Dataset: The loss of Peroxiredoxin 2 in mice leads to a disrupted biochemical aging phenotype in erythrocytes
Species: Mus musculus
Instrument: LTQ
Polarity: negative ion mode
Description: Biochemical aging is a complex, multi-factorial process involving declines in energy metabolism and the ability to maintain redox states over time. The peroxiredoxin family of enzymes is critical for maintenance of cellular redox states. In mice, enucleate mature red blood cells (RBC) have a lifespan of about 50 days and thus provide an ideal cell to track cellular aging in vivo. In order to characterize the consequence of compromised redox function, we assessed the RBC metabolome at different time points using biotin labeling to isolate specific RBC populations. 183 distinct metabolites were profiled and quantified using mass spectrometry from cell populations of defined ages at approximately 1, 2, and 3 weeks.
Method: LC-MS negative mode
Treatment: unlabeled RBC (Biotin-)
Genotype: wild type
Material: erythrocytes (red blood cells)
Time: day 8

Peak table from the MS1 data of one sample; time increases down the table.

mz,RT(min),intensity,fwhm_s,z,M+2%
246.3,6.06,2.6e3,4,-,-
880.1,6.06,2.2e3,4,-,-
653.7,6.07,9.6e3,11,-,-
883.9,6.07,8.0e3,7,-,-
182.2,6.07,8.0e3,36,-,-
580.4,6.07,6.8e3,4,-,-
292.8,6.07,6.8e3,2,-,-
270.5,6.07,6.5e3,2,-,-
305.3,6.07,5.8e3,2,-,-
688.6,6.07,5.2e3,3,-,-
421.7,6.07,4.6e3,3,-,-
850.4,6.07,4.2e3,12,-,-
683.0,6.07,4.0e3,4,-,-
354.1,6.07,4.0e3,2,-,-
578.3,6.07,3.4e3,3,-,-
821.2,6.08,1.5e4,20,-,-
665.8,6.08,1.3e4,8,-,-
765.2,6.08,1.1e4,9,-,-
329.3,6.08,8.6e3,17,-,-
635.8,6.08,8.4e3,8,-,-
747.5,6.08,7.9e3,12,-,-
584.0,6.08,6.4e3,4,-,-
751.4,6.08,5.7e3,10,-,-
641.4,6.08,5.2e3,5,-,-
733.6,6.08,4.6e3,11,-,-
504.3,6.08,4.5e3,5,-,-
500.4,6.08,3.7e3,3,-,-
399.5,6.08,3.6e3,2,-,-
427.2,6.08,3.4e3,8,-,-
342.5,6.08,3.4e3,4,-,-
265.2,6.08,3.1e3,3,-,-
539.6,6.08,2.3e3,4,-,-
670.3,6.08,2.0e3,3,-,-
793.6,6.08,1.4e4,5,-,-
664.7,6.08,1.2e4,14,-,-
779.8,6.08,7.3e3,6,-,-
750.3,6.08,7.0e3,8,-,-
257.3,6.08,6.8e3,17,-,-
690.4,6.08,6.7e3,8,-,-
722.5,6.08,6.6e3,5,-,-
817.8,6.08,6.2e3,7,-,-
178.2,6.08,6.1e3,4,-,-
904.8,6.08,5.7e3,4,-,-
704.7,6.08,5.3e3,4,-,-
680.0,6.08,3.9e3,12,-,-
389.2,6.08,3.6e3,11,-,-
698.7,6.08,3.5e3,5,-,-
769.5,6.08,3.4e3,3,-,-
578.9,6.08,3.3e3,4,-,-
353.0,6.09,1.4e4,2,-,-
845.5,6.09,1.1e4,2,-,-
328.8,6.09,9.5e3,6,-,-
637.8,6.09,8.3e3,5,-,-
836.9,6.09,7.0e3,8,-,-
341.3,6.09,6.5e3,3,-,-
398.5,6.09,6.3e3,2,-,-
902.7,6.09,5.5e3,3,-,-
681.2,6.09,5.3e3,5,-,-
154.2,6.09,5.1e3,5,-,-
412.7,6.09,4.9e3,10,-,-
623.7,6.09,4.5e3,8,-,-
608.8,6.09,4.2e3,7,-,-
455.4,6.09,3.8e3,3,-,-
442.9,6.09,3.5e3,3,-,-
357.4,6.09,3.4e3,6,-,-
735.3,6.09,3.0e3,3,-,-
194.3,6.09,2.8e3,10,-,-
456.8,6.09,2.4e3,4,-,-
379.3,6.09,2.3e3,5,-,-
497.3,6.09,2.1e3,4,-,-
892.9,6.09,2.1e3,4,-,-
767.5,6.10,1.5e4,13,-,-
803.8,6.10,7.9e3,2,-,-
691.3,6.10,6.3e3,4,-,-
618.5,6.10,5.4e3,10,-,-
869.3,6.10,5.2e3,3,-,-
355.1,6.10,4.0e3,3,-,-
677.2,6.10,3.8e3,4,-,-
745.7,6.10,3.4e3,2,-,-
708.3,6.10,3.1e3,7,-,-
485.4,6.10,3.0e3,4,-,-
626.1,6.10,2.9e3,3,-,-
685.3,6.10,2.9e3,2,-,-
438.3,6.10,1.6e3,3,-,-
119.1,6.10,1.1e4,48,-,-
651.6,6.10,9.2e3,2,-,-
610.5,6.10,8.8e3,2,-,-
695.1,6.10,7.5e3,6,-,-
508.1,6.10,6.9e3,5,-,-
372.6,6.10,6.8e3,3,-,-
640.6,6.10,5.6e3,7,-,-
721.6,6.10,4.8e3,11,-,-
385.2,6.10,4.2e3,11,-,-
371.2,6.10,3.6e3,10,-,-
492.8,6.10,2.5e3,7,-,-
566.6,6.11,1.4e4,13,-,-
651.9,6.11,1.2e4,11,-,-
553.4,6.11,4.1e3,5,-,-
569.7,6.11,2.8e3,3,-,-
665.9,6.12,1.4e4,6,-,-
507.5,6.12,1.3e4,12,-,-
426.7,6.12,8.1e3,5,-,-
181.1,6.12,7.7e3,30,-,-
716.5,6.12,7.2e3,7,-,-
429.5,6.12,4.9e3,2,-,-
830.0,6.12,4.6e3,6,-,-
701.6,6.12,4.0e3,5,-,-
424.5,6.12,3.9e3,2,-,-
208.2,6.12,3.9e3,16,-,-
387.0,6.12,3.5e3,3,-,-
707.5,6.12,3.3e3,3,-,-
650.7,6.13,1.5e4,6,-,-
565.6,6.13,1.0e4,11,-,-
806.2,6.13,6.8e3,4,-,-
709.2,6.13,6.1e3,15,-,-
315.2,6.13,5.4e3,11,-,-
612.3,6.13,5.1e3,2,-,-
644.8,6.13,4.0e3,7,-,-
294.3,6.13,3.1e3,8,-,-
316.6,6.13,9.1e3,5,-,-
720.6,6.13,7.1e3,11,-,-
509.6,6.13,6.4e3,3,-,-
128.2,6.13,5.7e3,6,-,-
724.1,6.13,5.0e3,8,-,-
905.9,6.13,4.4e3,2,-,-
692.3,6.13,4.3e3,4,-,-
142.3,6.13,4.2e3,3,-,-
100.1,6.13,3.2e3,4,-,-
376.2,6.13,2.9e3,5,-,-
240.1,6.13,2.8e3,5,-,-
437.2,6.13,2.3e3,4,-,-
264.3,6.14,7.7e3,11,-,-
692.6,6.14,7.1e3,5,-,-
271.2,6.14,6.7e3,6,-,-
610.0,6.14,6.1e3,8,-,-
632.8,6.14,4.9e3,8,-,-
780.1,6.14,4.6e3,4,-,-
342.2,6.14,4.4e3,2,-,-
931.9,6.14,3.6e3,2,-,-
380.3,6.14,3.5e3,5,-,-
433.4,6.14,2.7e3,3,-,-
493.6,6.14,1.9e3,6,-,-
378.3,6.14,1.7e3,3,-,-
634.7,6.15,1.4e4,15,-,-
666.5,6.15,1.4e4,12,1,-
373.5,6.15,1.3e4,5,-,-
748.6,6.15,1.0e4,14,-,-
463.6,6.15,6.2e3,2,-,-
633.8,6.15,5.5e3,5,-,-
625.3,6.15,4.9e3,6,-,-
887.9,6.15,4.7e3,6,-,-
375.3,6.15,4.6e3,5,-,-
276.2,6.15,4.2e3,8,-,-
703.8,6.15,3.0e3,4,-,-
275.0,6.15,3.0e3,3,-,-
798.4,6.15,2.0e3,3,-,-
298.4,6.15,1.4e4,2,-,-
862.1,6.15,1.4e4,13,-,-
889.2,6.15,9.8e3,3,-,-
804.3,6.15,9.2e3,6,-,-
731.6,6.15,7.1e3,7,-,-
913.5,6.15,6.4e3,4,1,-
668.3,6.15,5.7e3,6,-,-
250.6,6.15,4.9e3,3,-,-
579.5,6.15,4.8e3,4,-,-
881.3,6.15,4.7e3,4,-,-
816.4,6.15,4.5e3,18,-,-
397.5,6.15,4.0e3,4,-,-
568.7,6.15,3.8e3,8,-,-
706.4,6.15,3.7e3,2,-,-
795.9,6.15,3.6e3,5,-,-
555.4,6.15,3.4e3,3,-,-
438.5,6.15,3.2e3,6,-,-
753.5,6.15,3.1e3,3,-,-
533.7,6.15,3.1e3,3,-,-
235.2,6.15,3.0e3,10,-,-
800.6,6.15,2.9e3,3,-,-
714.7,6.15,2.8e3,2,-,-
366.6,6.15,2.6e3,4,-,-
302.7,6.15,2.4e3,3,-,-
852.3,6.15,2.2e3,9,-,-
637.0,6.16,9.9e3,5,-,-
211.1,6.16,8.7e3,24,-,-
168.2,6.16,8.3e3,24,-,-
374.5,6.16,8.1e3,3,-,-
392.7,6.16,7.6e3,7,-,-
622.7,6.16,7.3e3,21,-,-
661.7,6.16,5.6e3,4,-,-
353.3,6.16,5.3e3,5,-,-
355.0,6.16,5.3e3,4,-,-
415.2,6.16,3.5e3,4,-,-
291.4,6.16,3.3e3,7,-,-
321.4,6.16,3.2e3,4,-,-
296.5,6.16,2.8e3,6,-,-
391.4,6.16,2.7e3,4,-,-
589.5,6.16,2.6e3,4,-,-
539.6,6.16,2.5e3,3,-,-
773.6,6.17,1.5e4,12,-,-
635.2,6.17,1.4e4,3,-,-
805.5,6.17,9.9e3,3,-,-
855.3,6.17,9.4e3,2,-,-
775.7,6.17,9.4e3,6,-,-
637.4,6.17,9.1e3,6,-,-
419.6,6.17,8.6e3,9,-,-
567.7,6.17,6.2e3,3,-,-
849.3,6.17,5.6e3,3,-,-
328.4,6.17,5.5e3,4,-,-
401.4,6.17,5.4e3,5,-,-
421.5,6.17,5.2e3,7,-,-
722.5,6.17,4.2e3,6,-,-
682.7,6.17,4.1e3,5,-,-
462.6,6.17,3.7e3,6,-,-
828.4,6.17,3.1e3,10,-,-
422.5,6.17,2.9e3,9,-,-
187.2,6.17,1.5e4,48,-,-
537.6,6.17,9.5e3,11,-,-
888.8,6.17,6.7e3,4,-,-
120.1,6.17,6.4e3,12,-,-
607.6,6.17,6.0e3,2,-,-
118.2,6.17,5.3e3,6,-,-
694.5,6.17,4.8e3,4,-,-
584.0,6.17,3.3e3,8,-,-
365.6,6.17,3.1e3,3,-,-
341.1,6.17,2.8e3,5,-,-
744.7,6.17,2.6e3,5,-,-
916.5,6.17,2.4e3,3,-,-
628.6,6.17,2.4e3,4,-,-
457.1,6.17,1.7e3,4,-,-
691.7,6.18,5.7e3,6,-,-
872.3,6.18,5.6e3,3,-,-
210.1,6.18,5.1e3,9,-,-
880.2,6.18,4.6e3,6,-,-
408.2,6.18,4.2e3,3,-,-
512.5,6.18,3.1e3,4,-,-
769.6,6.18,3.0e3,4,-,-
588.7,6.18,2.8e3,4,-,-
372.7,6.19,9.2e3,4,-,-
461.4,6.19,5.2e3,16,-,-
596.4,6.19,5.1e3,7,-,-
804.8,6.19,4.9e3,7,-,-
624.6,6.19,4.9e3,6,-,-
901.9,6.19,3.7e3,5,-,-
439.5,6.19,3.6e3,5,-,-
928.0,6.19,2.6e3,7,-,-
554.3,6.19,2.6e3,5,-,-
569.4,6.19,2.5e3,3,-,-
294.2,6.19,2.2e3,8,-,-
474.5,6.20,9.9e3,4,-,-
243.1,6.20,9.0e3,11,-,-
399.1,6.20,6.4e3,11,-,-
654.6,6.20,6.1e3,3,-,-
882.3,6.20,5.7e3,3,-,-
612.4,6.20,5.4e3,1,-,-
226.2,6.20,5.2e3,2,-,-
326.6,6.20,4.9e3,9,-,-
692.9,6.20,4.8e3,6,-,-
305.3,6.20,4.0e3,6,-,-
609.4,6.20,3.8e3,4,-,-
156.2,6.20,3.4e3,7,-,-
707.4,6.20,2.9e3,3,-,-
582.9,6.20,2.8e3,5,-,-
498.4,6.20,2.6e3,5,-,-
142.4,6.20,2.1e3,3,-,-
811.8,6.20,2.1e3,4,-,-
749.2,6.20,9.9e3,12,-,-
228.3,6.20,7.7e3,10,-,-
890.2,6.20,6.6e3,3,1,-
806.4,6.20,6.3e3,5,-,-
695.6,6.20,5.7e3,6,-,-
653.8,6.20,4.9e3,5,-,-
824.4,6.20,4.0e3,9,-,-
416.5,6.20,3.9e3,7,-,-
627.2,6.20,3.7e3,2,-,-
734.7,6.20,3.3e3,4,-,-
904.7,6.20,3.2e3,9,-,-
930.7,6.20,3.1e3,4,-,-
429.4,6.20,3.0e3,4,-,-
700.9,6.20,2.7e3,4,-,-
365.3,6.20,1.8e3,4,-,-
877.5,6.21,7.8e3,6,-,-
840.0,6.21,5.8e3,9,-,-
464.0,6.21,5.5e3,6,-,-
526.1,6.21,5.3e3,3,-,-
690.8,6.21,4.3e3,2,-,-
805.8,6.21,4.0e3,4,-,-
750.6,6.21,3.6e3,7,-,-
443.5,6.21,3.0e3,5,-,-
358.6,6.21,2.9e3,5,-,-
268.3,6.21,2.8e3,2,-,-
841.3,6.22,8.7e3,3,-,-
639.4,6.22,5.8e3,2,-,-
827.4,6.22,5.6e3,9,-,-
888.2,6.22,4.1e3,5,-,-
534.7,6.22,3.5e3,4,-,-
397.9,6.22,3.1e3,4,-,-
482.5,6.22,2.8e3,6,-,-
490.8,6.22,2.7e3,3,-,-
711.2,6.22,2.4e3,7,-,-
504.5,6.22,6.5e3,3,-,-
160.1,6.22,5.6e3,3,-,-
196.1,6.22,5.4e3,3,-,-
840.9,6.22,5.1e3,9,-,-
367.6,6.22,4.2e3,5,-,-
555.8,6.22,2.8e3,4,-,-
376.4,6.22,1.6e3,5,-,-
929.7,6.23,9.2e3,3,-,-
636.6,6.23,5.2e3,4,-,-
826.9,6.23,4.6e3,3,-,-
883.0,6.23,3.8e3,4,-,-
854.0,6.23,2.9e3,5,-,-
570.2,6.23,2.5e3,3,-,-
493.7,6.23,2.2e3,4,-,-
681.6,6.23,2.2e3,5,-,-
521.8,6.23,2.1e3,3,-,-
433.3,6.23,2.0e3,4,-,-
859.1,6.24,1.4e4,8,-,-
822.2,6.24,1.3e4,5,1,-
836.5,6.24,7.5e3,6,1,-
839.3,6.24,3.0e3,2,-,-
437.5,6.24,2.8e3,5,-,-
421.9,6.24,2.7e3,6,-,-
689.0,6.24,2.2e3,3,-,-
383.4,6.24,2.0e3,4,-,-
670.6,6.24,1.6e3,5,-,-
864.3,6.24,1.6e3,3,-,-
867.3,6.25,7.2e3,4,-,-
653.0,6.25,6.1e3,7,-,-
879.8,6.25,5.3e3,5,-,-
399.6,6.25,4.6e3,3,-,-
636.9,6.25,4.4e3,3,-,-
714.6,6.25,4.1e3,5,-,-
338.9,6.25,4.1e3,4,-,-
265.2,6.25,2.6e3,4,-,-
892.2,6.25,2.4e3,4,-,-
733.6,6.25,2.3e3,3,-,-
503.6,6.25,2.2e3,2,-,-
394.6,6.25,2.1e3,5,-,-
705.5,6.25,1.7e3,4,-,-
541.6,6.25,1.6e3,3,-,-
164.2,6.25,1.4e4,53,-,-
407.6,6.25,5.9e3,4,-,-
508.5,6.25,5.8e3,3,-,-
886.5,6.25,5.1e3,5,-,-
441.3,6.25,4.7e3,4,-,-
787.4,6.25,4.3e3,2,-,-
535.8,6.25,3.7e3,3,-,-
673.4,6.25,3.2e3,3,-,-
270.4,6.25,3.0e3,6,-,-
521.4,6.25,2.4e3,6,-,-
240.3,6.25,2.3e3,4,-,-
500.3,6.25,2.1e3,4,-,-
369.3,6.25,1.6e3,4,-,-
639.9,6.26,4.5e3,2,-,-
635.9,6.26,4.5e3,3,-,-
625.8,6.26,4.2e3,7,-,-
690.4,6.26,3.8e3,2,-,-
442.8,6.26,3.8e3,11,-,-
352.5,6.26,3.7e3,5,-,-
613.0,6.26,3.3e3,5,-,-
339.4,6.26,2.9e3,2,-,-
707.9,6.26,2.6e3,2,-,-
905.9,6.26,2.4e3,4,-,-
853.4,6.26,2.0e3,4,-,-
946.7,6.26,1.2e3,4,-,-
765.9,6.27,6.8e3,3,-,-
825.7,6.27,5.8e3,4,-,-
929.1,6.27,5.5e3,4,-,-
889.2,6.27,4.7e3,4,-,-
508.1,6.27,3.8e3,2,-,-
542.0,6.27,3.7e3,2,-,-
829.8,6.27,3.1e3,4,-,-
715.5,6.27,2.6e3,2,-,-
684.3,6.27,2.5e3,2,-,-
362.5,6.27,2.2e3,3,-,-
267.3,6.27,2.2e3,7,-,-
653.4,6.27,2.0e3,2,-,-
818.2,6.28,8.4e3,6,1,-
425.3,6.28,6.0e3,3,-,-
210.0,6.28,4.6e3,4,-,-
426.3,6.28,4.2e3,4,-,-
881.0,6.28,3.6e3,5,-,-
680.9,6.28,2.3e3,3,-,-
427.3,6.28,2.1e3,2,-,-
742.6,6.28,1.6e3,4,-,-
374.9,6.28,2.3e3,3,-,-
931.0,6.28,2.1e3,5,-,-
226.6,6.28,1.9e3,3,-,-
263.1,6.30,1.4e3,2,-,-
242.8,6.31,1.4e4,5,-,-
250.6,6.31,9.6e3,10,-,-
400.9,6.31,3.3e3,13,1,-
461.9,6.31,2.8e3,4,-,-
430.1,6.31,2.6e3,3,-,-
337.0,6.31,1.3e3,3,-,-
342.6,6.31,1.2e3,3,-,-
498.9,6.31,1.1e3,2,-,-
334.6,6.31,7.8e3,6,-,-
312.6,6.31,4.7e3,5,-,-
398.7,6.31,4.0e3,6,-,-
443.8,6.31,1.4e3,3,-,-
